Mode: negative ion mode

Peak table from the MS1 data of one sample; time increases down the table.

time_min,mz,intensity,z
17.20,763.584,5.2e1,-
17.20,1141.836,4.9e1,-
17.20,1240.898,4.6e1,-
17.20,904.687,3.0e1,-
17.20,823.630,2.5e1,-
17.20,125.931,2.0e1,-
17.20,1438.039,1.5e1,-
17.21,806.618,7.3e1,-
17.21,1079.797,4.3e1,1
17.21,1113.825,3.2e1,-
17.21,1085.797,3.0e1,-
17.21,944.727,2.7e1,-
17.21,1009.791,2.6e1,-
17.22,1143.838,5.8e1,-
17.22,1145.845,5.1e1,-
17.22,655.522,2.9e1,-
17.22,1255.942,2.8e1,-
17.22,114.940,2.7e1,-
17.22,102.937,1.8e1,-
17.23,1253.896,3.9e1,-
17.23,558.413,3.0e1,-
17.23,1059.828,3.0e1,-
17.23,1297.942,2.7e1,-
17.23,1097.811,2.0e1,-
17.23,1211.902,6.7e1,-
17.23,931.692,4.3e1,-
17.23,764.590,3.7e1,-
17.23,873.657,3.5e1,-
17.23,136.896,3.4e1,-
17.23,1159.822,3.0e1,-
17.23,1102.834,3.0e1,-
17.23,1080.765,2.4e1,-
17.24,923.714,5.1e1,-
17.24,627.448,4.6e1,-
17.24,1125.860,3.2e1,-
17.24,1164.914,2.3e1,-
17.24,913.743,2.1e1,-
17.25,995.772,5.2e1,-
17.25,1128.838,4.5e1,-
17.25,1226.875,3.7e1,-
